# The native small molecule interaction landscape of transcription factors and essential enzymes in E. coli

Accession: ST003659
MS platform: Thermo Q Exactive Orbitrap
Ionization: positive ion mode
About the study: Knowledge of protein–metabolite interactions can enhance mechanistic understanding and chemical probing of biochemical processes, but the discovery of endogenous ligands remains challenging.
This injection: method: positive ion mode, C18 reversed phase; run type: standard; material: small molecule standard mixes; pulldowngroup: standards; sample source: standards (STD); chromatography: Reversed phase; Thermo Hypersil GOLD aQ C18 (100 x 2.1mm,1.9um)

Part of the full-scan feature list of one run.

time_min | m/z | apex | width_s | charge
5.33 | 498.401 | 2.2e4 | 4 | -
5.33 | 211.096 | 2.1e4 | 27 | -
5.33 | 301.180 | 2.0e4 | 6 | -
5.33 | 283.190 | 1.7e4 | 21 | -
5.35 | 257.099 | 2.9e4 | 7 | -
5.35 | 250.214 | 2.5e4 | 9 | -
5.37 | 272.259 | 3.1e4 | 18 | -
5.37 | 215.201 | 2.7e4 | 7 | -
5.37 | 349.310 | 2.0e4 | 11 | -
5.37 | 178.123 | 1.9e4 | 28 | -
5.39 | 299.258 | 1.8e5 | 13 | 1
5.39 | 485.113 | 4.8e4 | 6 | -
5.39 | 356.070 | 4.0e4 | 14 | -
5.39 | 281.051 | 3.8e4 | 10 | -
5.39 | 362.927 | 3.8e4 | 27 | -
5.39 | 158.964 | 3.7e4 | 13 | -
5.39 | 313.078 | 3.1e4 | 12 | -
5.39 | 329.269 | 3.1e4 | 23 | -
5.39 | 181.071 | 2.8e4 | 7 | -
5.39 | 357.066 | 2.5e4 | 10 | -
5.39 | 197.190 | 2.0e4 | 14 | -
5.41 | 311.295 | 1.6e5 | 8 | 1
5.41 | 323.220 | 8.0e4 | 25 | -
5.41 | 443.241 | 6.2e4 | 4 | -
5.41 | 421.259 | 5.6e4 | 4 | -
5.41 | 333.277 | 5.4e4 | 11 | -
5.41 | 614.524 | 4.2e4 | 4 | -
5.41 | 423.273 | 3.1e4 | 11 | -
5.41 | 256.235 | 2.8e4 | 42 | -
5.41 | 300.061 | 2.7e4 | 7 | -
5.41 | 339.196 | 2.6e4 | 6 | -
5.41 | 383.279 | 2.4e4 | 24 | -
5.41 | 401.290 | 2.1e4 | 4 | -
5.41 | 453.860 | 1.8e4 | 13 | -
5.43 | 794.433 | 1.9e5 | 4 | 1
5.43 | 283.226 | 4.1e4 | 125 | -
5.43 | 799.389 | 3.9e4 | 4 | -
5.43 | 401.232 | 2.6e4 | 13 | -
5.44 | 323.257 | 1.4e5 | 14 | -
5.44 | 331.225 | 3.2e4 | 8 | -
5.44 | 326.270 | 3.1e4 | 7 | -
5.44 | 361.237 | 3.1e4 | 6 | -
5.44 | 266.256 | 2.2e4 | 17 | -
5.46 | 241.038 | 1.4e5 | 7 | -
5.46 | 227.022 | 1.2e5 | 6 | -
5.46 | 239.059 | 1.0e5 | 7 | -
5.46 | 224.063 | 9.7e4 | 7 | -
5.46 | 399.215 | 7.5e4 | 7 | -
5.46 | 238.078 | 6.8e4 | 6 | -
5.46 | 239.077 | 5.2e4 | 7 | -
5.46 | 231.175 | 2.2e4 | 27 | -
5.48 | 225.061 | 7.2e4 | 7 | -
5.48 | 307.225 | 4.4e4 | 114 | -
5.48 | 226.042 | 3.4e4 | 4 | -
5.50 | 450.322 | 1.7e5 | 4 | -
5.50 | 422.290 | 1.1e5 | 6 | -
5.50 | 332.332 | 9.8e4 | 13 | 1
5.50 | 452.339 | 8.0e4 | 10 | -
5.50 | 459.272 | 7.1e4 | 7 | -
5.50 | 436.307 | 5.9e4 | 6 | -
5.50 | 634.454 | 5.6e4 | 6 | -
5.50 | 678.480 | 5.0e4 | 7 | -
5.50 | 507.205 | 4.6e4 | 9 | -
5.50 | 722.506 | 4.6e4 | 4 | -
5.50 | 590.428 | 4.4e4 | 7 | -
5.50 | 478.353 | 4.4e4 | 4 | -
5.50 | 546.401 | 4.0e4 | 6 | -
5.50 | 502.375 | 3.9e4 | 7 | -
5.50 | 766.533 | 3.4e4 | 4 | -
5.50 | 277.143 | 3.3e4 | 14 | -
5.50 | 269.230 | 3.2e4 | 38 | -
5.50 | 150.027 | 2.4e4 | 8 | -
5.50 | 449.325 | 2.3e4 | 25 | -
5.50 | 379.284 | 2.3e4 | 47 | -
5.50 | 193.084 | 2.0e4 | 11 | -
5.50 | 297.132 | 1.8e4 | 18 | -
5.52 | 285.279 | 5.5e4 | 26 | -
5.52 | 363.289 | 4.9e4 | 14 | -
5.52 | 409.294 | 3.2e4 | 29 | -
5.52 | 438.323 | 2.8e4 | 7 | -
5.52 | 402.340 | 2.5e4 | 21 | -
5.52 | 213.113 | 2.2e4 | 62 | -
5.52 | 319.263 | 2.2e4 | 27 | -
5.52 | 395.316 | 2.1e4 | 32 | -
5.54 | 343.304 | 4.2e4 | 58 | -
5.54 | 310.311 | 3.9e4 | 11 | -
5.54 | 355.320 | 3.2e4 | 6 | -
5.54 | 367.265 | 2.7e4 | 74 | -
5.54 | 291.273 | 1.9e4 | 15 | -
5.55 | 265.216 | 5.0e4 | 146 | -
5.57 | 167.034 | 6.9e4 | 15 | -
5.57 | 301.238 | 4.6e4 | 7 | -
5.57 | 283.282 | 3.5e4 | 15 | -
5.57 | 350.267 | 3.0e4 | 7 | -
5.57 | 227.164 | 2.1e4 | 27 | -
5.59 | 250.086 | 9.0e4 | 4 | -
5.59 | 232.076 | 8.8e4 | 4 | -
5.59 | 379.237 | 4.9e4 | 4 | -
5.59 | 384.194 | 4.1e4 | 4 | -
5.59 | 363.325 | 3.9e4 | 68 | -
5.59 | 251.091 | 3.4e4 | 38 | -
5.59 | 299.201 | 2.9e4 | 15 | -
5.61 | 385.293 | 1.3e5 | 15 | 1
5.61 | 303.253 | 9.5e4 | 6 | -
5.61 | 380.337 | 8.4e4 | 13 | -
5.61 | 381.337 | 6.5e4 | 8 | -
5.61 | 211.206 | 4.8e4 | 60 | -
5.61 | 367.247 | 3.0e4 | 11 | -
5.61 | 415.255 | 2.6e4 | 6 | -
5.61 | 269.284 | 2.3e4 | 31 | -
5.61 | 249.149 | 2.0e4 | 10 | -
5.63 | 644.495 | 1.9e5 | 12 | 1
5.63 | 473.346 | 1.5e5 | 9 | 1
5.63 | 327.272 | 1.4e5 | 62 | 1
5.63 | 688.522 | 1.3e5 | 12 | 1
5.63 | 517.372 | 7.7e4 | 11 | -
5.63 | 732.548 | 6.2e4 | 12 | 1
5.63 | 561.398 | 6.1e4 | 11 | -
5.63 | 451.363 | 4.4e4 | 14 | -
5.63 | 605.424 | 3.7e4 | 10 | -
5.63 | 776.574 | 2.8e4 | 10 | -
5.63 | 495.389 | 2.5e4 | 11 | -
5.65 | 399.274 | 2.9e4 | 21 | -
5.65 | 247.206 | 2.6e4 | 8 | -
5.65 | 199.097 | 2.2e4 | 64 | -
5.65 | 220.051 | 2.1e4 | 9 | -
5.65 | 268.272 | 2.1e4 | 20 | -
5.65 | 309.131 | 2.0e4 | 8 | -
5.66 | 393.299 | 6.3e4 | 15 | -
5.66 | 326.378 | 6.1e4 | 11 | -
5.66 | 254.248 | 3.7e4 | 19 | -
5.66 | 282.251 | 2.9e4 | 62 | -
5.66 | 245.079 | 2.3e4 | 14 | -
5.66 | 179.071 | 2.2e4 | 60 | -
5.68 | 428.338 | 1.3e5 | 6 | 1
5.68 | 336.326 | 9.2e4 | 7 | -
5.68 | 281.295 | 5.1e4 | 15 | -
5.68 | 529.307 | 4.1e4 | 4 | -
5.68 | 177.993 | 3.4e4 | 91 | -
5.68 | 354.337 | 2.6e4 | 6 | -
5.68 | 287.200 | 2.5e4 | 6 | -
5.68 | 245.100 | 2.4e4 | 57 | -
5.68 | 259.206 | 2.3e4 | 8 | -
5.70 | 297.242 | 1.4e5 | 42 | 1
5.70 | 346.332 | 1.4e5 | 9 | 1
5.70 | 275.258 | 1.3e5 | 6 | -
5.70 | 289.252 | 3.5e4 | 10 | -
5.70 | 409.294 | 2.3e4 | 4 | -
5.70 | 269.175 | 2.2e4 | 7 | -
5.70 | 425.307 | 2.0e4 | 8 | -
5.72 | 341.267 | 1.1e5 | 17 | -
5.72 | 242.248 | 9.6e4 | 7 | -
5.72 | 319.285 | 7.7e4 | 8 | -
5.72 | 407.337 | 7.3e4 | 15 | -
5.72 | 301.216 | 6.6e4 | 14 | -
5.72 | 413.289 | 5.5e4 | 16 | -
5.72 | 267.232 | 5.4e4 | 134 | -
5.72 | 337.273 | 3.6e4 | 70 | -
5.72 | 453.283 | 3.4e4 | 4 | -
5.72 | 463.342 | 2.7e4 | 10 | -
5.74 | 422.290 | 9.3e4 | 5 | -
5.74 | 286.274 | 8.4e4 | 7 | -
5.74 | 361.254 | 4.6e4 | 60 | -
5.74 | 352.321 | 4.5e4 | 7 | -
5.74 | 298.274 | 3.5e4 | 12 | -
5.74 | 715.197 | 3.0e4 | 4 | -
5.74 | 218.869 | 2.7e4 | 86 | -
5.74 | 377.305 | 2.6e4 | 31 | -
5.74 | 250.188 | 2.2e4 | 5 | -
5.74 | 193.083 | 2.1e4 | 9 | -
5.76 | 269.248 | 1.7e5 | 48 | 1
5.76 | 309.241 | 4.9e4 | 45 | -
5.76 | 505.189 | 3.4e4 | 10 | -
5.76 | 349.274 | 2.5e4 | 68 | -
5.76 | 289.274 | 2.4e4 | 8 | -
5.76 | 437.362 | 2.0e4 | 9 | -
5.78 | 425.288 | 1.8e5 | 6 | 1
5.78 | 420.332 | 1.4e5 | 5 | 1
5.78 | 171.138 | 1.1e5 | 12 | -
5.78 | 403.306 | 6.0e4 | 78 | -
5.78 | 197.081 | 3.5e4 | 166 | -
5.78 | 369.301 | 2.7e4 | 21 | -
5.78 | 273.221 | 2.6e4 | 15 | -
5.79 | 682.364 | 1.8e5 | 5 | -
5.79 | 668.348 | 1.5e5 | 4 | -
5.79 | 286.311 | 9.0e4 | 12 | -
5.79 | 695.359 | 7.0e4 | 4 | -
5.79 | 261.185 | 2.6e4 | 6 | -
5.81 | 737.231 | 1.2e5 | 4 | -
5.81 | 554.176 | 6.9e4 | 5 | -
5.81 | 407.315 | 4.5e4 | 13 | -
5.81 | 519.140 | 3.4e4 | 7 | -
5.81 | 365.305 | 2.8e4 | 22 | -
5.83 | 257.190 | 1.7e5 | 5 | -
5.83 | 497.279 | 1.5e5 | 13 | 1
5.83 | 492.324 | 3.8e4 | 10 | -
5.83 | 268.155 | 3.3e4 | 111 | -
5.83 | 179.071 | 2.8e4 | 17 | -
5.83 | 249.222 | 2.7e4 | 55 | -
5.84 | 185.117 | 1.9e5 | 5 | -
5.84 | 346.295 | 1.6e5 | 5 | -
5.84 | 217.144 | 1.5e5 | 5 | -
5.84 | 360.311 | 1.4e5 | 5 | -
5.84 | 419.234 | 1.1e5 | 11 | 1
5.84 | 381.280 | 1.0e5 | 94 | 1
5.84 | 896.480 | 9.8e4 | 5 | 1
5.84 | 231.159 | 7.3e4 | 4 | -
5.84 | 241.180 | 6.8e4 | 6 | -
5.84 | 157.570 | 6.0e4 | 4 | -
5.84 | 499.828 | 2.6e4 | 16 | -
5.84 | 451.378 | 2.3e4 | 11 | -
5.86 | 702.537 | 1.8e5 | 10 | 1
5.86 | 746.563 | 1.1e5 | 10 | 1
5.86 | 311.256 | 1.0e5 | 20 | -
5.86 | 256.300 | 7.2e4 | 31 | -
5.86 | 371.228 | 5.8e4 | 14 | -
5.86 | 790.589 | 4.8e4 | 6 | -
5.86 | 245.226 | 4.7e4 | 77 | -
5.86 | 365.269 | 4.5e4 | 22 | -
5.86 | 193.131 | 3.6e4 | 7 | -
5.86 | 351.289 | 3.2e4 | 66 | -
5.86 | 369.280 | 2.5e4 | 7 | -
5.88 | 531.387 | 1.7e5 | 10 | 1
5.88 | 575.413 | 1.0e5 | 10 | 1
5.88 | 322.265 | 9.5e4 | 53 | -
5.88 | 619.439 | 6.8e4 | 8 | -
5.88 | 339.251 | 6.4e4 | 15 | -
5.88 | 244.206 | 5.6e4 | 5 | -
5.88 | 333.300 | 5.3e4 | 15 | -
5.88 | 219.211 | 4.2e4 | 34 | -
5.88 | 415.254 | 3.8e4 | 8 | -
5.88 | 272.258 | 3.6e4 | 4 | -
5.88 | 553.431 | 3.4e4 | 5 | -
5.88 | 299.295 | 3.2e4 | 78 | -
5.88 | 256.235 | 3.2e4 | 5 | -
5.88 | 279.094 | 2.7e4 | 99 | -
5.88 | 269.175 | 2.6e4 | 12 | -
5.90 | 377.326 | 1.8e5 | 11 | 1
5.90 | 421.352 | 1.4e5 | 11 | 1
5.90 | 283.175 | 1.1e5 | 14 | -
5.90 | 263.237 | 9.9e4 | 78 | -
5.90 | 465.379 | 8.2e4 | 10 | -
5.90 | 327.202 | 6.7e4 | 13 | -
5.90 | 151.097 | 2.9e4 | 5 | -
5.90 | 405.285 | 2.7e4 | 25 | -
5.92 | 789.719 | 8.3e4 | 4 | -
5.92 | 350.327 | 6.8e4 | 13 | -
5.92 | 251.237 | 5.2e4 | 70 | -
5.92 | 509.405 | 4.1e4 | 7 | -
5.92 | 299.201 | 2.8e4 | 4 | -
5.92 | 433.366 | 2.5e4 | 4 | -
5.92 | 323.184 | 2.3e4 | 11 | -
5.93 | 342.291 | 1.6e5 | 92 | -
5.93 | 409.256 | 1.6e5 | 5 | -
5.93 | 354.337 | 3.8e4 | 4 | -
5.93 | 419.301 | 3.3e4 | 55 | -
5.93 | 219.138 | 2.8e4 | 10 | -
5.95 | 356.352 | 7.4e4 | 14 | -
5.95 | 242.284 | 5.7e4 | 14 | -
5.95 | 391.320 | 2.9e4 | 13 | -
5.95 | 243.232 | 2.7e4 | 6 | -
5.97 | 335.237 | 1.8e5 | 5 | -
5.97 | 312.290 | 1.1e5 | 6 | -
5.97 | 340.275 | 9.7e4 | 72 | -
5.97 | 404.159 | 8.5e4 | 5 | -
5.97 | 227.022 | 7.2e4 | 11 | -
5.97 | 317.226 | 5.1e4 | 4 | -
5.97 | 224.063 | 5.0e4 | 11 | -
5.97 | 287.237 | 3.2e4 | 16 | -
5.97 | 298.274 | 3.1e4 | 11 | -
5.99 | 298.082 | 1.9e5 | 6 | -
5.99 | 225.043 | 1.7e5 | 8 | -
5.99 | 278.246 | 1.6e5 | 6 | -
5.99 | 205.195 | 1.6e5 | 8 | -
5.99 | 301.059 | 1.5e5 | 6 | -
5.99 | 299.079 | 1.5e5 | 5 | -
5.99 | 297.046 | 1.4e5 | 5 | -
5.99 | 287.198 | 1.0e5 | 6 | -
5.99 | 241.038 | 9.2e4 | 9 | -
5.99 | 239.059 | 9.0e4 | 8 | -
5.99 | 310.310 | 8.4e4 | 13 | -
5.99 | 429.089 | 6.7e4 | 9 | -
5.99 | 282.050 | 6.0e4 | 4 | -
5.99 | 239.076 | 4.9e4 | 10 | -
5.99 | 283.048 | 3.9e4 | 6 | -
5.99 | 225.061 | 3.8e4 | 6 | -
5.99 | 311.098 | 3.3e4 | 5 | -
5.99 | 273.185 | 2.5e4 | 5 | -
6.00 | 353.341 | 1.8e5 | 9 | -
6.00 | 375.324 | 5.0e4 | 15 | -
6.00 | 377.305 | 2.4e4 | 5 | -
6.02 | 160.990 | 3.2e4 | 109 | -
6.02 | 299.241 | 3.1e4 | 65 | -
6.04 | 427.305 | 5.4e4 | 25 | -
6.06 | 353.287 | 1.0e5 | 31 | -
6.06 | 265.143 | 2.6e4 | 12 | -
6.08 | 970.553 | 6.8e4 | 4 | -
6.08 | 282.222 | 6.3e4 | 17 | -
6.08 | 405.335 | 6.2e4 | 17 | -
6.08 | 415.321 | 4.6e4 | 9 | -
6.08 | 473.325 | 3.9e4 | 4 | -
6.09 | 344.316 | 7.9e4 | 16 | -
6.09 | 433.331 | 5.5e4 | 21 | -
6.09 | 379.282 | 4.2e4 | 6 | -
6.09 | 333.278 | 4.2e4 | 23 | -
6.11 | 271.205 | 7.5e4 | 7 | -
6.11 | 435.345 | 7.3e4 | 14 | -
6.11 | 329.269 | 3.2e4 | 4 | -
6.11 | 365.342 | 2.8e4 | 5 | -
6.13 | 378.266 | 1.4e5 | 6 | -
6.13 | 351.251 | 1.4e5 | 25 | -
6.13 | 270.279 | 1.2e5 | 14 | -
6.13 | 716.553 | 1.1e5 | 11 | 1
6.13 | 397.273 | 1.0e5 | 9 | -
6.13 | 247.242 | 8.8e4 | 25 | -
6.13 | 529.178 | 8.6e4 | 5 | -
6.13 | 362.926 | 8.0e4 | 28 | -
6.13 | 423.177 | 6.5e4 | 6 | -
6.13 | 337.292 | 6.4e4 | 9 | -
6.13 | 317.226 | 4.1e4 | 4 | -
6.13 | 215.089 | 3.7e4 | 96 | -
6.13 | 327.252 | 3.2e4 | 8 | -
6.13 | 415.253 | 3.0e4 | 7 | -
6.15 | 385.203 | 1.8e5 | 6 | -
6.15 | 684.613 | 1.7e5 | 6 | 1
6.15 | 672.526 | 1.7e5 | 12 | 1
6.15 | 415.237 | 1.7e5 | 6 | -
6.15 | 373.311 | 1.5e5 | 6 | -
6.15 | 395.295 | 1.5e5 | 74 | -
6.15 | 423.269 | 1.3e5 | 6 | -
6.15 | 367.227 | 1.2e5 | 7 | -
6.15 | 221.226 | 1.1e5 | 6 | -
6.15 | 393.278 | 1.1e5 | 9 | -
6.15 | 388.322 | 1.0e5 | 5 | 1
6.15 | 159.699 | 1.0e5 | 5 | -
6.15 | 399.260 | 9.9e4 | 5 | -
6.15 | 429.214 | 9.2e4 | 6 | -
6.15 | 453.191 | 7.9e4 | 4 | -
6.15 | 444.217 | 6.9e4 | 6 | -
6.15 | 458.232 | 6.6e4 | 4 | -
6.15 | 430.212 | 6.4e4 | 5 | -
6.15 | 760.579 | 6.3e4 | 12 | -
6.15 | 387.227 | 5.8e4 | 5 | -
6.15 | 387.328 | 5.6e4 | 54 | -
6.15 | 422.273 | 5.3e4 | 5 | -
6.15 | 369.241 | 5.3e4 | 6 | -
6.15 | 367.245 | 5.3e4 | 8 | -
6.15 | 362.326 | 5.2e4 | 4 | -
6.15 | 425.267 | 5.0e4 | 4 | -
6.15 | 273.221 | 5.0e4 | 21 | -
6.15 | 411.290 | 3.9e4 | 47 | -
6.15 | 301.216 | 3.7e4 | 5 | -
6.15 | 421.368 | 3.6e4 | 43 | -
6.15 | 401.288 | 3.3e4 | 4 | -
6.15 | 383.205 | 3.2e4 | 12 | -
6.16 | 408.368 | 1.9e5 | 11 | 1
6.16 | 369.298 | 1.8e5 | 16 | 1
6.16 | 299.306 | 1.3e5 | 14 | -
6.16 | 391.342 | 1.2e5 | 16 | -
6.16 | 435.368 | 9.4e4 | 14 | -
6.16 | 545.402 | 8.5e4 | 10 | -
6.16 | 589.428 | 7.7e4 | 9 | -
6.16 | 423.383 | 6.4e4 | 11 | -
6.16 | 357.218 | 4.8e4 | 4 | -
6.16 | 479.394 | 4.6e4 | 9 | -
6.16 | 335.294 | 3.6e4 | 59 | -
6.18 | 265.253 | 1.8e5 | 49 | 1
6.18 | 628.195 | 1.0e5 | 4 | -
6.18 | 303.289 | 8.5e4 | 5 | -
6.18 | 364.342 | 6.5e4 | 12 | -
6.18 | 349.273 | 4.1e4 | 26 | -
6.18 | 290.926 | 3.6e4 | 40 | -
6.18 | 193.131 | 3.6e4 | 11 | -
6.18 | 183.138 | 3.5e4 | 22 | -
6.20 | 403.282 | 1.7e5 | 5 | -
6.20 | 424.310 | 8.1e4 | 8 | -
6.20 | 295.263 | 5.5e4 | 64 | -
6.21 | 441.319 | 5.4e4 | 78 | -
6.21 | 279.093 | 3.3e4 | 24 | -
6.21 | 407.279 | 3.2e4 | 15 | -
6.23 | 165.127 | 2.6e4 | 13 | -
6.23 | 245.079 | 2.6e4 | 7 | -
6.25 | 368.334 | 1.4e5 | 65 | -
6.25 | 379.282 | 1.2e5 | 6 | -
6.25 | 357.299 | 8.8e4 | 6 | -
6.25 | 339.288 | 6.9e4 | 10 | -
6.25 | 407.351 | 3.0e4 | 7 | -
6.25 | 219.063 | 2.7e4 | 6 | -
6.27 | 417.336 | 4.7e4 | 5 | -
6.27 | 347.315 | 4.6e4 | 11 | -
6.27 | 449.361 | 4.1e4 | 9 | -
6.27 | 361.310 | 3.3e4 | 24 | -
6.27 | 269.175 | 2.7e4 | 11 | -
6.28 | 297.279 | 1.2e5 | 58 | -
6.28 | 158.964 | 7.3e4 | 15 | -
6.28 | 337.272 | 5.2e4 | 62 | -
6.28 | 309.278 | 4.6e4 | 89 | -
6.30 | 285.298 | 3.9e4 | 7 | -
6.32 | 250.188 | 3.9e4 | 6 | -
6.32 | 225.111 | 3.4e4 | 18 | -
